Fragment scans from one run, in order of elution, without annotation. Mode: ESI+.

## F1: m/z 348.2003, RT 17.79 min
ProductMz|norm. int.
331.1701|52
330.1267|22
311.9337|29
307.0796|110
302.1440|88
295.2230|45
289.0675|28
289.0447|21
279.0414|20
260.1400|26
190.1302|45
113.0600|999

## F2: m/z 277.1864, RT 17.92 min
ProductMz|norm. int.
237.1634|83
235.1701|870
231.1672|61
221.1197|133
219.1566|444
217.1388|999
203.1018|38
201.1314|80
201.1224|24
183.1136|99
173.1314|44
161.1000|139
159.1177|42
157.1085|67
129.0664|23
117.0847|36
117.0726|178
93.0403|22
91.0568|79
75.0257|49
59.0327|20

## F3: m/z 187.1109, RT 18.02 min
ProductMz|norm. int.
187.1105|941
171.9651|65
169.1239|48
169.1003|31
158.9714|64
155.1047|66
145.9529|999
142.9902|140
141.9814|49
141.9570|375
141.0712|25
140.9846|77
140.9515|80
129.1274|69
128.9496|193
127.9747|23
117.9599|79
116.9516|209
113.9602|28
109.1017|42
105.0331|132
101.9637|128
100.9552|75
98.9729|30
97.9667|26

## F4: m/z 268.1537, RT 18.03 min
ProductMz|norm. int.
251.1449|100
250.1266|150
233.1320|999
232.1154|48
227.2339|24
222.1646|59
222.1498|82
195.1021|121
179.0493|42
175.1142|42
157.0988|89
75.0276|75

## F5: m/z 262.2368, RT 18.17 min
ProductMz|norm. int.
239.1736|30
233.1371|77
221.9998|34
221.1536|999
221.0316|93
220.9950|29
220.8917|34
220.1544|99
219.1384|997
218.1462|86
204.0032|111
203.1268|54
203.0582|25
193.1575|39
188.9818|68
175.1500|26
175.0228|87
165.0898|58
158.9753|74
158.0006|42
145.9663|24
136.0743|30
75.0494|32

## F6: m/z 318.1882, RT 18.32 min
ProductMz|norm. int.
300.1462|152
287.9344|54
283.1993|27
281.9061|53
277.1044|27
277.0738|66
277.0656|40
276.9470|53
276.9165|26
276.8696|132
272.2640|66
272.0941|26
265.1794|39
261.0879|51
260.1414|77
259.0969|51
258.2498|51
254.0797|95
226.0589|36
216.0503|47
190.1318|154
189.1271|186
181.9328|43
169.0699|21
144.0814|29
113.0594|999
102.0889|56
91.0596|23
81.0697|36
75.0275|21
69.0701|26
55.0194|35

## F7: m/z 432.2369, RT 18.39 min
ProductMz|norm. int.
432.2376|46
416.0138|45
414.0757|427
387.1970|87
387.1751|999
387.1509|87
372.9604|85
369.1705|42
344.0096|246
340.0950|81
327.9798|120
327.9466|40
279.1455|111
267.1198|325
217.1363|65
185.0912|30
147.0613|214
121.0658|279
105.0698|566

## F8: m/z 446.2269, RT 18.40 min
ProductMz|norm. int.
430.0883|275
360.0356|55
359.0302|38
356.0548|21
342.0175|999
341.0169|348
325.9916|75
208.0295|34
207.0318|48
149.0421|29
148.0640|52
147.0662|52
73.0473|42
60.0571|95

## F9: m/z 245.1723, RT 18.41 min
ProductMz|norm. int.
227.1676|95
227.1565|116
227.0452|25
227.0356|28
227.0128|28
226.9008|28
212.8521|33
209.1467|26
204.0171|109
204.0039|90
203.1326|43
203.1151|26
203.0582|26
199.0969|26
198.9988|202
187.0264|25
186.9861|74
185.1161|999
184.8636|95
158.9738|141
158.0025|97
157.9794|52
157.1203|134
157.0360|31
145.9560|90
144.9783|29
142.9904|27
141.9824|38
140.9881|33
139.1110|174
131.0894|28
121.0987|79
111.1121|43
97.1036|27
69.0708|29
59.0519|90

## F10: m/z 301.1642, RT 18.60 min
ProductMz|norm. int.
301.1639|23
285.0588|173
283.0484|88
188.9971|24
127.0049|49
117.0738|28
113.0599|999
57.0742|26
55.0202|67

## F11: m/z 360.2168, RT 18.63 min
ProductMz|norm. int.
342.1451|40
342.0459|29
324.0263|176
319.1040|999
319.0574|22
317.0919|144
315.0866|44
314.0826|22
302.1382|46
301.1427|102
301.1244|102
300.8747|59
299.0371|27
297.0864|78
291.1188|58
291.1017|27
273.0973|483
272.2660|95
271.2610|26
271.0814|130
269.0605|43
258.0493|40
257.0768|25
255.1158|30
255.0830|97
254.8708|40
249.0646|221
247.0432|61
243.0891|68
230.2160|24
213.0862|32
201.0346|57
190.9863|47
185.0456|140
167.0394|20
60.0573|385

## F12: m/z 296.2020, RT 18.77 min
ProductMz|norm. int.
279.2358|746
278.2068|331
278.1809|165
261.2200|321
260.2358|160
255.2763|79
255.0848|634
255.0025|158
254.8703|119
240.0801|999
234.9997|228
233.2382|227
233.1350|378
208.0389|215
196.9683|278
184.0244|471
166.0122|543
149.0233|454
88.0781|47

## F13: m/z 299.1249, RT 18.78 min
ProductMz|norm. int.
299.1273|20
283.0499|999
281.0491|186
267.0132|88
257.2462|72
187.0014|114
130.9381|28

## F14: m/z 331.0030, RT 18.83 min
ProductMz|norm. int.
331.0013|203
313.2206|28
313.1953|80
313.1469|42
313.0998|52
313.0327|308
296.2520|34
295.0126|47
294.9184|27
294.8796|54
290.1020|27
289.8748|53
289.0312|27
285.2745|66
273.2682|23
273.1261|427
271.2616|26
271.1877|52
261.0462|57
254.9935|278
252.9969|470
243.8881|49
243.2439|98
243.2306|49
239.0993|24
233.1347|39
201.1721|28
176.9883|999
176.0077|21
174.9920|471
141.1627|28
113.0590|322
100.9878|43
99.1170|35
98.9847|982
71.0871|53

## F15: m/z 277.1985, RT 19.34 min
ProductMz|norm. int.
277.1978|288
237.1591|26
219.1553|554
217.1403|999
213.1162|29
135.0624|21
129.0702|24
117.0710|282
93.0342|27
91.0531|69
87.0579|22
75.0273|66
59.0337|21

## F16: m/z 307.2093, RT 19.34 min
ProductMz|norm. int.
265.1990|368
247.1991|48
247.1809|90
245.1718|280
219.1556|672
217.1414|999
215.1329|30
215.1184|30
187.0942|28
149.0737|25
91.0563|39

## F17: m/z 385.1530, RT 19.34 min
ProductMz|norm. int.
376.0842|78
376.0692|26
369.1070|77
327.0749|72
311.1512|94
311.1362|24
302.9692|23
295.0987|657
281.0828|90
281.0489|999
267.1252|65
225.0384|240
221.0858|745
207.0322|519
149.0466|106
147.0652|287
73.0539|46

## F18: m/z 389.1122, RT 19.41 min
ProductMz|norm. int.
372.1352|35
372.1126|23
372.0970|77
371.1221|46
356.0688|575
356.0410|79
355.0709|191
355.0452|45
348.1055|45
325.1650|43
301.1358|66
299.0830|145
297.0780|144
285.0056|60
281.0780|20
281.0508|904
268.0014|95
266.9963|34
255.1189|48
225.0429|102
225.0276|21
223.0629|999
209.0367|26
209.0128|70
207.0329|434
178.9680|32
174.1241|32
149.0455|273
143.0827|29
133.0122|62

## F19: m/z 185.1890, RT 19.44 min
ProductMz|norm. int.
185.1894|80
167.1406|42
161.9673|31
149.1307|34
143.9583|999
140.9948|97
139.9881|85
115.9640|96
114.9561|223
99.9690|118
98.9617|72

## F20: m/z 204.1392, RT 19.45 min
ProductMz|norm. int.
204.1376|999
189.1173|43
188.9776|22
186.1209|32
162.9692|144
162.9427|84
158.9728|312
158.0070|66
157.9964|126
155.1051|20
145.9764|19
145.9623|105
144.9758|38
117.9740|34
116.9635|69
102.9503|87

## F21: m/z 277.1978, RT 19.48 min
ProductMz|norm. int.
277.1949|177
237.1632|38
235.1735|27
219.1545|758
217.1754|45
217.1411|999
189.1074|36
187.0997|26
159.1114|22
149.0780|28
135.0635|87
129.0694|29
127.0905|29
117.0729|316
93.0372|54
91.0550|51
75.0284|51

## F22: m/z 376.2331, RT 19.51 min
ProductMz|norm. int.
360.0708|727
360.0506|235
359.2181|150
359.0683|43
358.0630|114
341.0313|69
335.1554|28
335.0856|55
323.0187|919
321.9801|54
289.0226|38
271.9988|112
271.9832|130
270.9930|173
270.0019|210
268.9895|99
261.1668|61
229.1626|46
229.1425|68
228.0682|45
171.0999|29
113.0588|999
74.0486|26
73.0458|39
55.0195|25

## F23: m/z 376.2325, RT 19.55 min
ProductMz|norm. int.
360.0662|999
359.2040|112
358.0753|37
358.0594|37
344.0521|73
342.0253|86
341.2277|55
323.0127|889
322.9857|35
290.0042|88
288.0108|117
271.9863|130
271.0909|65
271.0007|251
269.9983|121
229.1603|75
229.1374|89
158.9788|50
113.0591|921
85.0751|36
74.0487|42
55.0246|93

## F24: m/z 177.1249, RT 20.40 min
ProductMz|norm. int.
177.1266|999
159.1179|46
149.0947|20
149.0593|108
149.0218|175
135.9253|56
131.0851|20
131.0488|213
89.0605|795
61.0306|269

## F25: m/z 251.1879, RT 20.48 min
ProductMz|norm. int.
235.1130|25
233.1825|26
233.1355|115
219.1543|85
217.1402|57
181.0697|23
177.0515|51
163.1044|48
162.0989|55
159.1134|32
157.0988|21
149.0222|133
139.0383|999
121.0275|224
71.0863|26

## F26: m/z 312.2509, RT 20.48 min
ProductMz|norm. int.
271.2627|999
271.0750|170
252.8577|94
249.1849|187
229.2158|336
226.0538|133
222.0894|739
221.0934|352
208.0270|85
183.0617|20
161.1002|56
121.0968|49
60.0606|23

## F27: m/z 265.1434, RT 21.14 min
ProductMz|norm. int.
247.1866|193
245.1720|271
237.1668|51
219.1558|879
217.1403|999
149.0774|22
149.0225|29
119.0848|20
91.0543|38

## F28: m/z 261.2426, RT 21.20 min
ProductMz|norm. int.
238.1688|41
220.1577|683
219.1554|84
218.1426|999
217.1401|128
150.0795|21
91.0539|24

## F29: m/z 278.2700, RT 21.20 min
ProductMz|norm. int.
261.2404|47
238.1650|37
220.1580|553
219.1532|100
218.1390|999
217.1372|168
214.1125|26
150.0807|29
118.0738|129
117.0736|166
93.0374|55
91.0564|25
89.0626|23
76.0264|40
75.0279|34
59.0333|21

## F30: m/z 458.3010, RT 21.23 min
ProductMz|norm. int.
458.2942|36
440.8212|70
440.7993|47
435.1270|35
418.1208|34
417.1250|165
417.0982|108
415.0997|79
412.0771|23
399.2460|33
394.1023|44
376.1629|32
369.1007|102
369.0778|21
366.7869|32
355.0725|42
299.1627|39
60.0853|37
60.0578|999

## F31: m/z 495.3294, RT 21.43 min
ProductMz|norm. int.
459.8089|35
441.8000|999
367.7965|23
219.1555|191
217.1398|308

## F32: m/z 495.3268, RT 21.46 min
ProductMz|norm. int.
495.3246|39
459.7962|29
441.8005|999
219.1548|315
217.1403|494
161.0948|22

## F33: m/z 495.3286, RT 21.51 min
ProductMz|norm. int.
459.8130|58
441.8004|999
367.7895|30
219.1551|286
217.1398|440
161.0958|22

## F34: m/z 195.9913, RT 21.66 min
ProductMz|norm. int.
181.0771|29
179.1024|78
178.9890|21
178.1645|329
178.0818|73
178.0727|29
178.0348|23
177.9373|35
168.0731|39
165.9055|37
164.0815|35
157.0644|22
155.1418|47
155.1263|22
155.1100|25
154.9674|999
154.9397|32
153.9566|34
153.0108|25
150.0608|21
140.9483|52
125.9639|80
113.9480|53
113.9358|57
110.9770|21
83.9285|42

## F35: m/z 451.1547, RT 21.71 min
ProductMz|norm. int.
446.1585|35
428.1393|375
414.8056|102
410.1278|999
393.1679|30
392.1501|27
387.1104|53
371.1876|20
369.1298|33
369.1010|137
351.1195|49
330.1699|35
327.0566|22
311.0211|28
288.1345|28
283.1748|22
247.0970|35
233.0862|29

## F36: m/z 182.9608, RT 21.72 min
ProductMz|norm. int.
182.9609|161
165.1642|70
165.1262|39
165.0909|43
165.0535|39
155.9719|33
155.0467|999
141.9575|183
141.9360|176
138.9694|93
137.9629|265
127.0154|619
105.0334|690
98.9844|287
97.9679|37

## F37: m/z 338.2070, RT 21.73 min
ProductMz|norm. int.
321.3102|427
320.1801|100
303.3107|24
299.0661|242
299.0474|109
297.0887|266
281.0500|999
279.1081|47
256.0291|22
255.8824|22
239.1705|43
239.1588|206
88.0726|39
60.0581|978

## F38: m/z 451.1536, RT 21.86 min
ProductMz|norm. int.
451.1546|24
428.1388|345
414.8037|29
410.1759|39
410.1280|999
387.1170|29
369.1434|40
369.1020|222
367.0859|30
352.1395|20
351.1288|36
330.1750|42
288.1354|25
283.1728|42
247.0979|27
246.0884|43
233.0832|22
232.0769|66
218.0559|58
205.0490|33

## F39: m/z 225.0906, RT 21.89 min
ProductMz|norm. int.
225.0897|999
211.0062|26
209.0293|350
208.1721|11
208.0378|11
207.2044|21
207.1721|15
207.1339|28
207.0309|46
204.9139|14
197.0973|34
189.1654|17
183.9628|87
183.1178|15
183.0952|12
183.0685|11
182.9612|20
179.1778|15
179.0556|19
179.0102|12
169.1049|24
169.0852|25
167.1042|21
165.0780|12
155.0719|27
151.0368|11
147.0429|48
142.9375|11
139.9735|23
138.9642|23
137.9671|12
137.1313|12
137.0645|13
123.1144|12
109.1017|19
105.0336|84

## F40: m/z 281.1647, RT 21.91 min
ProductMz|norm. int.
281.1626|114
265.0178|330
263.2366|95
263.1583|27
263.1181|24
253.2446|24
248.9879|62
245.2279|52
244.8835|41
240.1654|51
239.1618|23
235.1726|23
223.1657|29
223.0624|83
221.8546|25
221.1567|37
208.1864|24
207.0902|212
207.0357|21
207.0255|21
206.0860|79
205.0789|36
197.1325|26
193.1620|28
151.0270|999
150.0264|842
149.1310|33
149.0226|580

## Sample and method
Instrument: TripleTOF 5600
Sample: run type: blank; method: TripleTOF 5600+ positive, Phenyl-Hexyl nanoLC
Project: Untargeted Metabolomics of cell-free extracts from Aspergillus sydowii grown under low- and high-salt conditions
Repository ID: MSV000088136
